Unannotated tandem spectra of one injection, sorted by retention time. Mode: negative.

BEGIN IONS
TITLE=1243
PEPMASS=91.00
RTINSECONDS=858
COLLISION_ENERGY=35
51.31 35
53.50 40
54.91 35
54.97 43
59.58 37
62.05 39
66.73 38
70.10 40
70.57 47
72.62 36
75.91 36
80.91 45
81.07 43
87.31 42
87.69 100
87.70 64
END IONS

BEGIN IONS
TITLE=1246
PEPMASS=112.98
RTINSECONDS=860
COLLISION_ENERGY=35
68.99 100
70.00 1
87.69 2
112.98 6
END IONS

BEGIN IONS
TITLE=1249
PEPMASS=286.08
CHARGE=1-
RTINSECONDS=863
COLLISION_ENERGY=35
61.54 3
61.94 3
62.07 4
64.73 3
67.84 3
68.99 78
70.45 4
77.55 3
77.73 3
87.69 7
87.69 9
91.88 10
93.97 4
102.19 3
110.59 3
112.98 100
121.23 3
127.72 4
158.87 4
159.10 5
169.06 3
176.16 3
178.36 3
195.88 4
201.76 3
212.03 4
230.86 4
248.15 4
262.09 4
262.90 4
276.70 3
END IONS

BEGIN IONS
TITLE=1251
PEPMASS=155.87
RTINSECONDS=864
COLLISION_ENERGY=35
54.58 1
57.97 100
58.97 2
61.99 3
63.32 1
65.70 1
66.77 1
87.69 3
87.69 4
88.67 2
91.20 1
94.08 1
98.11 1
101.83 1
105.31 2
110.94 1
116.04 2
132.07 2
135.18 2
138.95 2
140.01 2
155.86 15
155.87 87
155.91 3
156.06 7
END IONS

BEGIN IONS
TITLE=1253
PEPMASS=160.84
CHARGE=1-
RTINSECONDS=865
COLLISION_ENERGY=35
50.70 12
50.82 10
53.93 11
54.15 9
63.49 12
66.67 11
79.82 11
87.69 16
87.69 23
87.69 12
89.35 13
90.91 15
99.92 30
108.32 12
113.10 13
119.07 12
131.25 19
145.65 14
159.14 15
160.84 100
END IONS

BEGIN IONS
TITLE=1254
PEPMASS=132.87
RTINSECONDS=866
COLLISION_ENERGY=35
54.97 1
62.08 1
81.02 1
87.69 2
87.69 1
91.88 1
115.92 1
132.87 100
132.90 1
END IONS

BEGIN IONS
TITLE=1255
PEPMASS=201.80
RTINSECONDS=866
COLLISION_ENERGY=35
52.55 3
54.91 3
55.06 4
63.48 3
70.58 4
70.62 4
72.74 4
81.02 4
87.69 9
87.69 5
91.87 4
93.97 4
115.93 4
117.30 4
131.38 5
158.53 3
158.75 4
158.93 5
164.84 100
166.83 24
169.09 4
195.82 4
201.80 78
END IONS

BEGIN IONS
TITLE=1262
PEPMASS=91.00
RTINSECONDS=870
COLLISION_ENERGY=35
50.59 45
67.56 48
71.01 46
72.62 51
75.31 48
87.69 100
END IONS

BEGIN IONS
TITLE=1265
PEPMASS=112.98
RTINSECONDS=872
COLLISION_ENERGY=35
68.99 100
70.00 1
87.69 2
112.98 6
END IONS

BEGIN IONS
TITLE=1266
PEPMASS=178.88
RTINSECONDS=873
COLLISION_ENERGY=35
51.60 9
52.74 9
57.64 9
57.97 62
59.01 10
61.93 9
65.12 11
71.25 11
71.69 11
71.69 10
84.99 100
87.69 19
87.69 23
88.24 11
89.73 11
92.73 10
110.35 12
114.94 52
115.92 54
131.53 10
131.67 11
134.89 16
140.85 12
174.44 10
178.87 17
178.88 81
END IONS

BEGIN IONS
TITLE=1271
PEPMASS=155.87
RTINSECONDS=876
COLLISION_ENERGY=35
57.04 4
57.97 74
61.99 6
62.52 3
71.62 3
79.73 3
80.79 3
81.17 4
87.69 5
91.88 4
93.84 4
93.96 4
95.84 4
109.59 4
110.28 4
110.37 4
113.02 3
120.79 3
124.27 3
130.71 4
131.46 4
132.47 3
155.86 17
155.87 100
156.06 18
END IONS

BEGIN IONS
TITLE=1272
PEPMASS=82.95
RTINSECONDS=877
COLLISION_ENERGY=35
66.96 5
82.95 100
END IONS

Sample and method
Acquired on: Thermo Q Exactive Orbitrap
Run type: blank
Dataset: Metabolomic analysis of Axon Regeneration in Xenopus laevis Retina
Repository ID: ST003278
